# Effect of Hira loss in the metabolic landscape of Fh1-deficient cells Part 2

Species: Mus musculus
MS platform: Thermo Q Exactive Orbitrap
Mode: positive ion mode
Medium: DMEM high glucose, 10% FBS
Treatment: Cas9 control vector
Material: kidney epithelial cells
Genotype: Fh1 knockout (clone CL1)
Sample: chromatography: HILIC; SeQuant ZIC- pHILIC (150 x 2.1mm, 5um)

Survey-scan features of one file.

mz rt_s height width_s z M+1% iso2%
246.079 609 1.6e5 14 - - -
257.090 609 1.5e5 10 - - -
425.178 609 1.5e5 14 - - -
361.222 609 1.4e5 9 - - -
84.064 609 1.3e5 24 - - -
405.172 609 1.2e5 18 - - -
329.159 609 1.1e5 8 - - -
109.076 609 1.1e5 10 - - -
191.040 611 5.1e5 7 - - -
95.060 611 4.1e5 25 - - -
402.128 611 3.9e5 6 - - -
305.251 611 2.6e5 20 - - -
174.992 611 2.2e5 20 - - -
127.087 611 1.4e5 13 - - -
315.127 612 7.0e5 7 - - -
171.149 612 6.6e5 26 - - -
146.093 612 5.5e5 10 - - -
380.146 612 5.3e5 7 - - -
381.145 612 4.6e5 10 - - -
564.358 612 2.8e5 21 - - -
147.127 612 2.8e5 4 - - -
136.112 612 2.4e5 5 - - -
316.127 613 3.0e5 7 - - -
337.109 613 2.7e5 6 - - -
405.209 616 3.6e5 11 - - -
91.987 616 1.9e5 7 - - -
130.042 617 9.5e5 12 - - -
112.039 617 5.6e5 9 - - -
230.113 617 4.1e5 6 - - -
125.071 617 2.2e5 19 - - -
340.153 618 7.0e5 16 - - -
80.049 618 5.0e5 16 - - -
585.282 618 4.6e5 6 - - -
84.042 619 1.6e5 12 - - -
810.130 620 6.1e5 10 - - -
360.160 620 5.8e5 17 - - -
147.063 622 1.1e6 10 - - -
130.091 622 8.4e5 11 - - -
85.052 622 2.0e5 16 - - -
130.066 623 1.1e6 11 - - -
130.029 623 6.0e5 12 - - -
75.031 623 1.9e5 14 - - -
88.076 624 6.2e5 15 - - -
408.209 624 1.3e5 15 - - -
130.057 625 1.2e6 14 - - -
315.127 627 8.6e5 10 - - -
152.032 627 6.7e5 22 - - -
190.119 627 4.7e5 8 - - -
250.047 627 4.0e5 11 - - -
236.073 627 3.1e5 10 - - -
87.055 627 2.4e5 8 - - -
136.112 627 2.0e5 18 - - -
99.055 627 1.9e5 11 - - -
315.115 627 1.9e5 6 - - -
98.984 628 6.9e5 9 - - -
380.146 628 6.0e5 13 - - -
337.109 628 2.8e5 11 - - -
339.620 628 1.1e5 10 - - -
185.032 629 4.8e5 16 - - -
72.044 629 2.5e5 9 - - -
127.087 629 2.0e5 6 - - -
208.162 629 1.9e5 8 - - -
288.149 629 1.5e5 9 - - -
250.051 630 6.4e5 14 - - -
191.040 630 5.2e5 16 - - -
246.181 630 5.2e5 9 - - -
656.251 630 2.8e5 8 - - -
257.149 630 2.6e5 41 - - -
131.081 630 1.5e5 10 - - -
286.151 630 1.5e5 14 - - -
576.192 630 1.4e5 10 - - -
120.066 632 8.9e5 56 - - -
416.055 632 2.4e5 9 - - -
418.052 632 2.3e5 10 - - -
173.092 632 2.2e5 9 - - -
492.280 632 2.1e5 11 - - -
235.154 632 1.8e5 18 - - -
343.164 632 1.4e5 5 - - -
216.066 632 1.1e5 9 - - -
367.164 633 8.9e5 20 - - -
822.560 633 2.7e5 6 - - -
178.059 633 2.2e5 5 - - -
441.102 633 2.1e5 6 - - -
328.186 633 1.7e5 9 - - -
506.121 633 1.4e5 5 - - -
203.223 633 1.3e5 11 - - -
268.103 633 1.3e5 10 - - -
138.066 633 1.2e5 30 - - -
108.081 633 1.2e5 13 - - -
100.039 633 1.2e5 6 - - -
273.051 634 9.6e5 9 - - -
88.076 634 6.1e5 10 - - -
241.154 634 4.7e5 31 - - -
484.139 634 3.5e5 9 - - -
128.071 634 2.9e5 16 - - -
186.124 634 2.1e5 15 - - -
731.164 634 1.9e5 8 - - -
103.131 634 1.9e5 11 - - -
142.086 634 1.8e5 7 - - -
206.048 634 1.3e5 9 - - -
432.068 634 1.2e5 10 - - -
73.065 634 1.1e5 18 - - -
230.186 636 6.9e5 11 - - -
383.217 636 3.3e5 36 - - -
305.252 636 3.2e5 54 - - -
346.031 636 2.4e5 35 - - -
235.634 636 2.3e5 13 - - -
304.161 636 2.2e5 9 - - -
224.128 636 1.8e5 9 - - -
168.044 636 1.6e5 5 - - -
431.197 636 1.5e5 7 - - -
202.180 636 1.5e5 33 - - -
164.067 636 1.5e5 27 - - -
506.296 636 1.4e5 11 - - -
215.023 636 1.4e5 14 - - -
213.122 636 1.3e5 28 - - -
234.043 636 1.2e5 6 - - -
253.180 636 1.2e5 15 - - -
237.169 636 1.2e5 24 - - -
361.222 636 1.1e5 18 - - -
381.145 636 1.1e5 16 - - -
305.159 636 1.1e5 9 - - -
462.157 637 7.1e5 13 1 19 -
101.060 637 6.0e5 18 - - -
129.139 637 2.5e5 30 - - -
158.081 637 2.2e5 24 - - -
146.081 637 2.2e5 18 - - -
183.078 637 2.1e5 10 - - -
200.172 637 2.1e5 18 - - -
163.053 637 1.8e5 14 - - -
104.107 637 1.7e5 18 - - -
221.138 637 1.4e5 39 - - -
368.168 637 1.4e5 13 - - -
258.145 637 1.3e5 10 - - -
275.258 637 1.2e5 19 - - -
254.994 637 1.2e5 15 - - -
320.243 637 1.1e5 13 - - -
106.050 638 7.7e5 4 - - -
276.195 638 3.7e5 41 - - -
100.076 638 3.7e5 35 - - -
125.107 638 1.4e5 16 - - -
329.174 639 5.8e5 9 - - -
333.569 639 5.2e5 10 2 31 -
877.218 639 1.7e5 6 - - -
899.201 639 1.5e5 6 - - -
329.091 639 1.4e5 9 - - -
387.198 639 1.3e5 9 - - -
212.136 639 1.3e5 19 - - -
329.159 639 1.2e5 13 - - -
688.113 641 7.7e5 9 1 32 -
350.121 641 5.8e5 29 - - -
212.062 641 4.5e5 9 - - -
401.195 641 2.6e5 10 - - -
111.066 641 2.3e5 23 - - -
831.110 641 2.0e5 10 - - -
394.189 641 1.8e5 15 - - -
370.052 641 1.7e5 6 - - -
74.014 641 1.6e5 6 - - -
245.149 641 1.2e5 28 - - -
179.128 641 1.1e5 15 - - -
139.050 641 1.1e5 9 - - -
270.148 642 7.8e5 17 - - -
212.125 642 7.7e5 5 - - -
123.055 642 6.0e5 9 - - -
196.080 642 3.5e5 33 - - -
157.074 642 2.8e5 13 - - -
117.066 642 2.6e5 11 - - -
276.155 642 2.2e5 13 - - -
212.056 642 2.2e5 6 - - -
405.172 642 1.7e5 20 - - -
212.149 642 1.6e5 13 - - -
112.087 642 1.5e5 16 - - -
177.054 642 1.5e5 13 - - -
150.112 642 1.4e5 11 - - -
288.074 642 1.1e5 6 - - -
377.552 643 2.3e5 6 - - -
686.097 643 2.2e5 8 - - -
156.070 643 1.6e5 8 - - -
158.096 643 1.3e5 9 - - -
132.065 643 1.3e5 15 - - -
213.094 644 1.2e6 35 - - -
204.134 644 3.6e5 5 - - -
389.177 644 3.1e5 9 - - -
455.253 644 2.5e5 6 - - -
399.144 644 2.2e5 14 - - -
263.106 644 1.5e5 13 - - -
458.249 644 1.4e5 10 - - -
436.149 644 1.3e5 8 - - -
136.062 646 1.2e6 20 - - -
244.165 646 9.0e5 11 - - -
168.069 646 2.8e5 16 - - -
132.102 646 2.7e5 56 - - -
323.145 646 2.0e5 8 - - -
167.106 646 1.4e5 9 - - -
212.103 647 7.5e5 28 - - -
98.984 647 6.2e5 11 - - -
195.088 647 5.0e5 44 - - -
382.200 647 4.4e5 16 - - -
219.097 647 3.3e5 7 - - -
212.177 647 3.2e5 21 - - -
404.186 647 2.6e5 10 - - -
144.982 648 7.4e5 46 - - -
542.067 648 7.4e5 12 1 25 -
212.109 648 6.9e5 29 - - -
146.980 648 4.4e5 29 - - -
308.034 648 4.1e5 5 - - -
308.152 648 3.9e5 16 - - -
428.036 648 3.5e5 11 - - -
73.790 648 3.2e5 11 - - -
212.072 648 2.8e5 22 - - -
317.137 648 2.3e5 7 - - -
297.119 648 2.1e5 20 - - -
524.057 648 1.7e5 7 - - -
308.115 649 1.1e6 11 - - -
308.061 649 8.1e5 5 - - -
118.061 649 7.0e5 11 - - -
136.589 649 3.8e5 9 - - -
469.070 649 3.7e5 15 - - -
290.080 649 3.0e5 12 - - -
366.144 649 2.7e5 10 - - -
520.332 649 2.5e5 37 - - -
73.789 649 2.3e5 9 - - -
822.431 649 2.3e5 16 - - -
439.210 649 1.8e5 7 - - -
482.404 649 1.6e5 5 - - -
77.022 651 6.6e5 15 - - -
162.022 651 5.1e5 12 - - -
245.059 651 4.6e5 12 - - -
291.064 651 3.9e5 10 - - -
361.171 651 2.7e5 10 - - -
347.170 651 2.4e5 22 - - -
316.161 651 2.4e5 11 - - -
142.032 651 2.1e5 14 - - -
536.165 651 1.8e5 7 - - -
239.149 651 1.7e5 6 - - -
172.096 651 1.7e5 6 - - -
331.011 651 1.1e5 17 - - -
76.021 652 6.7e5 11 - - -
306.075 652 4.6e5 15 - - -
298.096 652 4.4e5 34 - - -
501.168 652 4.3e5 10 - - -
76.019 652 3.3e5 7 - - -
391.284 652 2.7e5 37 - - -
150.076 652 2.1e5 10 - - -
351.113 652 1.9e5 34 - - -
378.132 652 1.7e5 15 - - -
100.021 652 1.7e5 7 - - -
205.143 653 3.0e5 16 - - -
473.119 654 5.7e5 10 - - -
308.145 654 4.9e5 10 - - -
76.021 654 3.8e5 11 - - -
148.010 654 3.3e5 6 - - -
419.188 654 2.6e5 6 - - -
177.033 654 2.2e5 11 - - -
116.071 654 1.9e5 35 - - -
84.064 654 1.7e5 14 - - -
198.052 656 8.5e5 10 - - -
830.863 656 5.5e5 27 - - -
148.039 656 4.3e5 7 - - -
130.056 656 3.1e5 11 - - -
288.253 656 2.8e5 39 - - -
404.236 656 2.6e5 25 - - -
217.107 656 2.6e5 44 - - -
212.012 656 2.3e5 7 - - -
195.122 656 2.3e5 11 - - -
157.097 656 2.3e5 7 - - -
323.101 656 1.8e5 17 - - -
172.060 656 1.7e5 12 - - -
332.185 656 1.7e5 25 - - -
193.133 656 1.7e5 20 - - -
333.176 657 6.1e5 11 - - -
400.244 657 5.1e5 49 - - -
136.022 657 4.0e5 16 - - -
889.181 657 3.4e5 10 - - -
889.393 657 2.6e5 11 - - -
100.112 657 2.2e5 12 - - -
246.133 657 1.7e5 4 - - -
131.034 658 5.6e5 10 - - -
830.167 658 4.8e5 10 - - -
329.193 658 3.5e5 11 - - -
391.182 658 3.3e5 9 - - -
308.038 658 3.3e5 12 - - -
638.158 658 3.0e5 10 - - -
238.045 658 2.9e5 7 - - -
329.160 658 1.1e5 9 - - -
74.096 659 1.1e6 20 - - -
88.076 659 7.6e5 22 - - -
252.997 659 6.6e5 47 - - -
157.170 659 4.9e5 46 - - -
830.231 659 4.6e5 10 - - -
767.102 659 3.7e5 10 - - -
545.129 659 3.4e5 10 - - -
189.087 659 2.6e5 7 - - -
386.192 659 2.3e5 6 - - -
175.071 659 2.2e5 9 - - -
139.016 659 2.1e5 30 - - -
85.028 659 1.6e5 5 - - -
212.081 661 3.6e5 7 - - -
344.228 661 2.3e5 7 - - -
346.047 662 4.9e5 14 - - -
212.064 662 4.0e5 9 - - -
276.166 662 2.8e5 6 - - -
391.193 662 2.5e5 7 - - -
113.107 662 2.0e5 9 - - -
191.111 662 1.9e5 6 - - -
233.077 663 1.1e6 7 - - -
490.176 663 7.5e5 7 - - -
246.079 663 7.1e5 14 - - -
541.161 663 6.0e5 10 - - -
309.129 663 4.6e5 10 - - -
212.124 663 2.6e5 7 - - -
889.108 663 2.4e5 7 - - -
228.123 663 2.2e5 6 - - -
301.187 663 2.2e5 6 - - -
365.105 664 7.2e5 10 - - -
246.156 664 4.7e5 7 - - -
304.114 664 3.0e5 5 - - -
164.092 664 2.9e5 7 - - -
650.206 664 2.3e5 5 - - -
831.613 664 2.2e5 9 - - -
247.048 664 1.7e5 7 - - -
436.149 664 1.7e5 6 - - -
84.044 665 8.6e5 4 - - -
240.142 665 2.5e5 7 - - -
365.207 665 1.7e5 32 - - -
363.187 665 1.7e5 7 - - -
513.139 667 1.2e6 9 - - -
263.087 667 1.1e6 10 - - -
113.071 667 3.1e5 5 - - -
399.129 667 2.5e5 6 - - -
98.984 668 1.2e6 19 - - -
476.306 669 5.0e5 15 - - -
306.130 669 3.8e5 10 - - -
830.777 669 3.2e5 12 - - -
174.992 669 3.1e5 14 - - -
831.365 670 1.0e6 12 - - -
377.150 670 8.9e5 24 - - -
156.042 670 5.4e5 14 - - -
674.222 670 3.5e5 12 - - -
696.204 670 3.2e5 22 - - -
80.973 670 2.0e5 14 - - -
339.108 672 1.1e6 15 - - -
120.102 672 8.9e5 9 - - -
102.091 672 6.7e5 562 - - -
830.038 672 4.8e5 7 - - -
91.784 672 3.5e5 11 - - -
71.072 672 2.5e5 12 - - -
572.187 672 1.9e5 10 - - -
564.358 672 1.9e5 11 - - -
768.122 674 9.8e5 10 - - -
86.096 674 6.9e5 6 - - -
166.026 674 5.0e5 14 - - -
733.270 674 4.3e5 5 - - -
560.217 674 3.8e5 9 - - -
300.202 674 1.4e5 15 - - -
831.282 675 8.8e5 5 - - -
367.121 675 8.4e5 10 - - -
367.163 675 8.1e5 16 - - -
104.107 675 7.9e5 15 - - -
293.098 675 1.8e5 9 - - -
366.945 675 1.6e5 10 - - -
162.076 677 6.2e5 9 - - -
242.126 677 4.4e5 7 - - -
428.109 677 3.8e5 5 - - -
86.095 677 3.0e5 12 - - -
91.988 677 1.2e5 21 - - -
389.121 678 1.0e6 20 - - -
425.044 678 8.7e5 16 - - -
831.447 678 5.2e5 14 - - -
354.179 679 1.7e5 10 - - -
831.030 680 1.2e6 28 - - -
184.042 680 8.9e5 10 - - -
275.053 680 7.3e5 9 - - -
767.105 680 5.2e5 15 - - -
242.077 682 4.6e5 6 - - -
145.049 682 2.5e5 11 - - -
97.040 682 2.2e5 14 - - -
345.106 682 2.0e5 7 - - -
325.113 683 1.0e6 20 - - -
163.060 683 7.4e5 19 - - -
212.084 683 5.3e5 9 - - -
866.835 683 3.7e5 8 - - -
606.248 683 2.6e5 11 - - -
404.187 683 2.3e5 24 - - -
263.054 683 2.0e5 16 - - -
127.039 683 2.0e5 6 - - -
830.861 685 1.1e6 6 3 105 -
456.201 685 1.1e6 9 - - -
548.171 685 8.5e5 11 1 23 -
830.778 685 4.1e5 15 - - -
866.761 685 4.0e5 8 - - -
195.123 685 2.3e5 4 - - -
212.076 685 2.1e5 44 - - -
147.168 685 1.9e5 10 - - -
213.122 685 1.9e5 14 - - -
767.028 687 7.4e5 6 - - -
767.259 687 4.2e5 21 - - -
285.119 687 3.8e5 15 - - -
184.036 687 3.4e5 9 - - -
831.617 687 2.7e5 13 - - -
